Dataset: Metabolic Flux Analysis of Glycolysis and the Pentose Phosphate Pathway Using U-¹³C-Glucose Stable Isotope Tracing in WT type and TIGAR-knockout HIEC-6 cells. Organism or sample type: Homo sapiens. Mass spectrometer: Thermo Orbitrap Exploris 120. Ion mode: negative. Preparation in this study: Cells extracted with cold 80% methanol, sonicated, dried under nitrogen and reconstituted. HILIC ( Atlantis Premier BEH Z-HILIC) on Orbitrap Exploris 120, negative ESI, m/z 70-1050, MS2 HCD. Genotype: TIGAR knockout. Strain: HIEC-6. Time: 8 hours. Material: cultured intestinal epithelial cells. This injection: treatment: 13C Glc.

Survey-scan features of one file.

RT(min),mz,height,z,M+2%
6.26,801.4387,2.5e5,2,-
6.26,533.9482,2.4e5,-,-
6.26,264.4739,2.3e5,-,-
6.26,625.9346,2.1e5,-,-
6.26,159.9392,2.0e5,-,-
6.26,798.9305,1.9e5,2,-
6.26,297.8203,1.9e5,-,-
6.26,202.0263,1.9e5,-,-
6.26,201.0255,1.4e6,1,14
6.26,263.4753,1.3e6,2,-
6.26,280.9493,1.2e6,2,-
6.26,482.9395,9.2e5,-,-
6.26,427.8514,6.2e5,-,-
6.26,265.9837,4.4e5,2,-
6.26,410.9139,3.7e5,1,-
6.26,534.4475,3.6e5,2,-
6.26,532.9747,2.4e5,1,-
6.26,483.9362,2.3e5,-,-
6.26,486.9588,2.2e5,-,-
6.26,565.9010,2.0e5,-,-
6.27,527.9703,7.8e5,-,-
6.27,481.9419,5.7e5,-,-
6.27,218.9422,5.5e5,-,-
6.27,562.4072,4.7e5,1,20
6.27,829.8998,2.0e5,2,-
6.27,275.8722,1.9e5,-,-
6.27,274.8722,1.2e6,-,-
6.27,178.8843,7.4e5,-,-
6.27,584.8880,4.7e5,-,-
6.27,198.8932,2.4e5,-,-
6.27,609.9608,2.3e5,-,-
6.27,519.4815,2.0e5,-,-
6.28,296.8202,8.0e5,-,-
6.28,99.9256,3.6e5,-,-
6.28,256.8617,2.9e5,-,-
6.29,481.0004,4.4e5,-,-
6.29,266.9090,2.0e5,-,-
6.29,425.0807,1.7e6,1,12
6.30,99.9256,4.0e5,-,-
6.30,216.8471,1.9e5,-,-
6.30,78.9590,1.5e6,-,-
6.30,229.0466,5.9e5,1,-
6.30,346.9824,4.9e5,-,-
6.30,437.9916,3.7e5,-,-
6.30,589.9047,2.0e5,-,-
6.31,338.0664,1.1e6,1,9
6.31,481.9978,4.8e5,-,-
6.31,247.0572,2.9e5,-,-
6.31,482.9951,1.8e5,-,-
6.31,216.8606,1.8e5,-,-
6.31,120.0316,2.8e5,-,-
6.31,314.7846,2.1e5,1,-
6.32,682.8652,2.1e5,1,-
6.32,386.0333,1.8e5,-,-
6.32,316.7790,1.3e6,1,-
6.33,96.9696,6.2e5,-,-
6.34,168.9893,5.3e5,-,-
6.35,101.0608,1.9e5,-,-
6.36,135.8948,8.0e5,-,-
6.36,261.0728,2.5e5,-,-
6.37,296.8293,4.3e5,-,-
6.37,216.8576,3.4e5,-,-
6.37,277.8206,2.0e5,-,-
6.37,292.8367,5.9e5,1,7
6.37,99.9257,4.4e5,-,-
6.37,118.9269,4.3e5,-,-
6.37,402.0109,1.8e5,-,-
6.38,194.9097,3.3e5,-,-
6.38,275.0885,2.0e5,-,-
6.38,354.0612,7.5e5,1,11
6.39,117.9287,1.6e6,-,-
6.39,114.9340,7.2e5,-,-
6.40,114.9341,7.5e5,-,-
6.40,118.9269,5.1e5,-,-
6.40,191.9838,5.0e5,1,-
6.40,610.0900,3.3e5,1,-
6.42,190.9860,2.1e5,-,-
6.42,178.8441,2.0e5,-,-
6.42,78.9590,5.4e5,-,-
6.43,620.0202,2.2e5,1,-
6.43,238.9688,1.8e5,-,-
6.43,168.9893,6.5e5,-,-
6.43,747.0851,1.8e5,-,-
6.44,118.9183,1.6e6,-,-
6.44,98.9490,9.5e5,-,-
6.44,82.9541,5.9e5,-,-
6.44,742.0683,5.7e5,1,6
6.44,100.9461,2.1e5,-,-
6.44,115.9207,2.1e5,-,-
6.45,117.9287,1.7e6,-,-
6.46,191.9838,5.2e5,-,-
6.47,114.9341,7.3e5,-,-
6.48,117.9287,1.6e6,-,-
6.48,132.9002,3.7e5,-,-
6.50,176.8953,8.0e5,-,-
6.50,135.8948,7.9e5,-,-
6.50,96.9696,4.0e5,-,-
6.50,191.9839,5.2e5,-,-
6.51,137.8918,3.1e5,-,-
6.51,370.9227,1.8e5,-,-
6.52,216.8576,2.9e5,-,-
6.52,233.8671,1.8e5,-,-
6.53,114.9341,7.1e5,-,-
6.54,117.9287,1.6e6,-,-
6.54,196.9044,3.3e5,-,-
6.55,176.8953,8.6e5,-,-
6.55,192.9114,1.1e6,-,-
6.55,238.9128,2.5e5,-,-
6.56,96.9696,3.9e5,-,-
6.56,316.8901,5.6e5,1,10
6.56,193.0262,2.4e5,-,-
6.56,175.0248,2.3e5,-,-
6.56,157.0142,2.1e5,-,-
6.57,78.9590,4.9e5,-,-
6.57,284.9195,2.0e5,-,-
6.57,376.8567,1.9e5,1,-
6.58,168.9894,6.0e5,-,-
6.58,690.0445,4.7e5,-,-
6.58,111.0088,5.9e5,-,-
6.59,554.1232,4.6e5,1,-
6.59,679.5549,1.9e5,2,-
6.59,201.0709,3.7e5,-,-
6.59,668.5643,3.4e5,1,-
6.59,194.9010,2.2e5,-,-
6.59,73.0295,2.1e5,-,-
6.59,334.0264,7.6e5,-,-
6.59,287.9210,2.9e5,-,-
6.59,195.0331,2.8e5,-,-
6.59,603.4717,2.6e5,-,-
6.59,196.0365,2.3e5,-,-
6.59,187.9957,1.8e5,-,-
6.60,333.0286,1.6e6,2,-
6.60,487.9780,8.2e5,-,-
6.60,635.1348,5.0e5,1,18
6.60,254.0782,3.4e5,-,-
6.60,192.0231,2.0e5,-,-
6.60,272.0888,1.7e6,1,15
6.60,193.0264,1.5e6,-,-
6.60,362.9940,1.2e6,-,-
6.60,306.0767,9.1e5,1,13
6.60,361.9962,8.2e5,1,40
6.60,114.9493,4.2e5,-,-
6.60,133.0143,3.2e5,-,-
6.60,631.0589,3.1e5,1,27
6.60,459.9123,2.5e5,-,-
6.60,173.0091,2.1e5,-,-
6.61,615.1587,1.5e6,1,12
6.61,111.0088,1.1e6,-,-
6.61,306.0670,8.8e5,1,14
6.61,128.0353,6.6e5,-,-
6.61,199.8510,5.5e5,-,-
6.61,197.8950,3.4e5,-,-
6.61,544.8956,3.3e5,-,-
6.61,667.5641,2.4e5,-,-
6.61,335.0297,2.2e5,2,-
6.61,130.0874,2.2e5,-,-
6.61,334.5273,2.1e5,-,-
6.61,74.2296,1.9e5,-,-
6.61,538.0218,1.9e5,-,-
6.61,569.0585,1.8e5,-,-
6.61,539.8788,1.2e6,1,-
6.61,338.0487,6.8e5,1,17
6.61,274.8722,5.4e5,-,-
6.61,307.0753,4.7e5,2,-
6.61,113.0155,3.9e5,-,-
6.61,111.0200,3.8e5,-,-
6.61,296.0635,3.3e5,2,-
6.61,599.8998,3.1e5,-,-
6.61,427.8515,2.4e5,-,-
6.61,74.1187,2.3e5,-,-
6.61,649.1015,2.3e5,-,-
6.61,408.0117,1.9e5,-,-
6.62,633.1266,1.7e6,1,-
6.62,78.9590,1.0e6,-,-
6.62,281.0375,4.3e5,-,-
6.62,269.4357,3.6e5,-,-
6.62,564.9517,3.6e5,1,-
6.62,178.8843,3.4e5,-,-
6.62,159.9392,3.4e5,-,-
6.62,112.0121,3.3e5,-,-
6.62,143.0462,2.6e5,-,-
6.62,194.0298,2.4e5,-,-
6.62,350.8604,2.1e5,-,-
6.62,266.9090,1.8e5,-,-
6.62,402.9948,6.2e5,-,-
6.62,380.9627,3.5e5,-,-
6.62,504.9431,2.4e5,-,-
6.63,598.9021,3.2e5,-,-
6.63,655.1089,2.2e5,-,-
6.63,442.0170,4.0e5,-,-
6.64,78.9590,1.1e6,-,-
6.64,689.0463,4.1e5,-,-
6.64,603.9708,2.3e5,1,-
6.64,120.0316,2.0e5,-,-
6.64,269.9104,3.8e5,1,-
6.64,158.9391,1.5e6,-,-
6.64,691.0429,2.0e5,-,-
6.64,503.1807,1.8e5,2,-
6.64,376.8568,1.8e5,-,-
6.65,538.8810,3.0e5,-,-
6.65,561.8606,2.6e5,1,-
6.65,168.9894,6.2e5,-,-
6.65,114.9341,5.9e5,-,-
6.65,99.9257,3.4e5,-,-
6.65,200.8512,2.0e5,-,-
6.66,214.8593,1.6e6,-,-
6.66,199.8510,8.4e5,-,-
6.66,316.7790,4.6e5,1,13
6.66,132.9002,3.3e5,-,-
6.68,117.9287,1.5e6,-,-
6.69,176.8953,8.6e5,-,-
6.69,295.8311,1.1e6,-,-
6.69,276.8205,5.0e5,-,-
6.69,78.9590,4.7e5,-,-
6.69,114.9341,7.3e5,-,-
6.70,135.8948,8.0e5,-,-
6.70,137.8918,2.7e5,-,-
6.71,191.9838,4.8e5,-,-
6.71,118.9269,4.3e5,-,-
6.72,292.8367,5.2e5,-,-
6.72,296.8293,3.0e5,1,-
6.72,117.9287,1.7e6,-,-
6.72,192.9114,1.1e6,-,-
6.73,78.9590,3.4e5,-,-
6.73,114.9341,7.2e5,-,-
6.74,586.0508,1.8e5,1,-
6.74,590.0640,2.3e5,1,15
6.75,99.9257,3.9e5,-,-
6.75,132.9002,3.3e5,-,-
6.75,173.1043,2.5e5,-,-
6.75,585.0472,1.5e6,-,-
6.75,579.0271,6.3e5,1,6
6.75,607.0291,2.4e5,-,-
6.76,236.9712,1.2e6,-,-
6.76,114.9341,7.4e5,-,-
6.76,191.9839,5.2e5,-,-
6.76,196.9045,3.2e5,-,-
6.76,137.8918,2.4e5,-,-
6.77,78.9590,3.6e5,-,-
6.77,96.9696,3.2e5,-,-
6.78,192.9114,1.4e6,-,-
6.78,191.9839,5.2e5,-,-
6.78,135.8948,6.9e5,-,-
6.78,176.8953,1.1e6,-,-
6.79,192.9114,1.5e6,-,-
6.79,190.9860,2.1e5,-,-
6.79,131.0826,9.8e5,-,-
6.79,194.8999,2.0e5,-,-
6.80,177.9031,4.6e5,-,-
6.80,141.0169,8.3e5,-,-
6.80,191.9839,4.7e5,-,-
6.81,192.9114,1.6e6,-,-
6.81,196.9043,4.3e5,-,-
6.81,194.9001,2.2e5,-,-
6.81,131.0826,1.3e6,-,-
6.82,176.8953,1.3e6,-,-
6.82,99.9257,3.6e5,-,-
6.82,255.1075,3.8e5,1,-
6.82,369.1980,2.4e5,1,-
6.83,289.0452,2.6e5,1,19
6.83,114.9341,9.3e5,-,-
6.83,118.9269,5.3e5,-,-
6.83,177.8953,1.8e5,-,-
6.84,290.0431,4.2e5,1,-
6.84,192.9114,1.6e6,-,-
6.84,141.0169,8.9e5,-,-
6.84,174.1078,2.1e5,-,-
6.86,191.9839,5.0e5,-,-
6.86,177.9031,4.6e5,-,-
6.87,99.9257,4.1e5,-,-
6.87,194.9006,2.2e5,-,-
6.87,194.9004,2.1e5,-,-
6.87,192.9114,1.4e6,-,-
6.88,191.9839,5.1e5,-,-
6.88,168.9894,5.9e5,-,-
6.89,114.9341,8.4e5,-,-
6.92,191.9839,5.3e5,-,-
6.92,141.0169,9.1e5,-,-
6.92,135.8948,7.0e5,-,-
6.93,192.9114,1.4e6,-,-
6.93,238.9688,2.0e5,-,-
6.94,118.9269,4.6e5,-,-
6.95,370.9227,2.3e5,-,-
6.95,116.9302,3.0e5,-,-
6.96,173.1044,6.5e5,-,-
6.96,132.9002,3.2e5,-,-
6.96,114.9341,8.2e5,-,-
6.97,78.9590,2.5e5,-,-
6.97,296.8293,2.0e5,-,-
6.98,177.9031,3.5e5,-,-
6.98,292.8367,3.1e5,1,-
6.99,191.9839,5.5e5,-,-
7.00,117.9287,1.7e6,-,-
7.00,217.8539,1.6e6,-,-
7.00,214.8593,7.5e5,-,-
7.00,199.8510,4.1e5,-,-
7.00,276.8205,2.9e5,-,-
7.00,369.9249,2.0e5,-,-
7.01,218.8519,3.9e5,-,-
7.02,117.9287,1.7e6,-,-
7.02,141.0169,8.5e5,-,-
7.03,236.9713,1.2e6,-,-
7.04,145.0982,7.6e5,-,-
7.04,177.9031,4.0e5,-,-
7.04,118.9269,4.9e5,1,-
7.05,114.9341,8.5e5,-,-
7.06,192.9114,1.7e6,-,-
7.07,176.8953,1.4e6,-,-
7.07,99.9257,3.8e5,-,-
7.07,194.9000,2.1e5,-,-
7.07,177.8953,2.0e5,-,-
7.08,100.9336,2.9e5,-,-
7.08,191.9839,4.7e5,-,-
7.09,196.9100,5.1e5,-,-
7.09,321.0602,2.9e5,-,-
7.09,176.8953,1.4e6,-,-
7.09,227.1013,3.4e5,-,-
7.09,261.0391,2.9e5,-,-
7.10,192.9114,1.8e6,-,-
7.10,120.0316,2.1e5,-,-
7.10,115.9207,3.0e5,-,-
7.10,172.9579,1.8e5,-,-
7.11,154.9474,2.8e5,-,-
7.11,284.9196,2.3e5,-,-
7.11,176.8953,1.4e6,-,-
7.11,237.9528,1.9e5,-,-
7.11,236.9528,1.2e6,-,-
7.11,99.9257,4.2e5,-,-
7.11,100.9336,4.2e5,-,-
7.11,408.1422,4.2e5,-,-
7.11,218.9422,2.8e5,-,-
7.11,314.9302,2.7e5,-,-
7.12,322.0581,7.4e5,-,-
7.12,238.9128,3.7e5,-,-
7.12,407.1446,2.2e5,-,-
7.12,177.9031,5.7e5,-,-
7.12,172.9579,1.8e5,-,-
7.13,192.9114,1.7e6,-,-
7.13,262.0369,2.9e5,-,-
7.14,132.9002,3.5e5,-,-
7.15,191.9839,5.2e5,-,-
7.16,274.8800,2.2e5,-,-
7.16,78.9590,1.8e5,-,-
7.17,114.9342,8.9e5,-,-
7.17,135.8948,6.8e5,-,-
7.17,118.9269,4.8e5,-,-
7.18,196.9043,4.3e5,-,-
7.18,176.8953,1.2e6,-,-
7.18,114.9341,8.9e5,-,-
7.18,273.8831,5.8e5,1,-
7.18,194.9000,2.2e5,-,-
7.19,141.0170,7.9e5,-,-
7.19,191.9843,4.4e5,-,-
7.20,158.9391,9.7e5,-,-
7.20,304.9791,5.5e5,-,-
7.20,194.9009,2.5e5,-,-
7.21,145.0983,1.4e6,-,-
7.21,99.9257,4.1e5,-,-
7.21,132.9002,3.4e5,-,-
7.22,194.9094,4.7e5,-,-
7.22,199.8510,2.3e5,-,-
7.22,78.9590,1.8e5,-,-
7.22,114.9341,8.5e5,-,-
7.23,145.0983,1.2e6,-,-
7.23,117.9287,1.7e6,-,-
7.23,168.9894,6.7e5,-,-
7.24,114.9341,8.0e5,-,-
7.25,141.0169,7.8e5,-,-
7.25,117.9287,1.8e6,-,-
7.25,118.9269,4.9e5,-,-
7.25,201.0255,2.4e5,-,-
7.27,99.9257,3.7e5,-,-
7.28,145.0983,7.2e5,-,-
7.28,137.8919,2.5e5,-,-
7.29,191.9839,4.7e5,-,-
7.29,192.9114,1.2e6,-,-
7.29,114.9341,8.3e5,-,-
7.30,214.8593,6.2e5,-,-
7.31,145.0985,4.8e5,-,-
7.31,191.9839,4.7e5,-,-
7.32,117.9287,1.7e6,-,-
7.33,114.9343,7.0e5,-,-
7.34,141.0169,8.1e5,-,-
7.34,214.8593,6.5e5,-,-
7.34,191.9839,4.9e5,-,-
7.34,118.9269,4.5e5,1,-
7.35,218.8519,3.7e5,-,-
7.37,141.0169,8.3e5,-,-
7.37,214.8593,7.4e5,-,-
7.37,99.9257,3.5e5,-,-
7.38,217.8539,1.5e6,-,-
7.38,176.8953,7.3e5,-,-
7.39,168.9894,7.0e5,-,-
7.39,234.8722,1.9e5,-,-
7.40,114.9341,7.5e5,-,-
7.40,145.0982,2.7e5,-,-
7.40,337.7965,2.2e5,1,-
7.40,117.9287,1.6e6,-,-
7.40,191.9839,4.7e5,-,-
7.41,99.9257,3.3e5,-,-
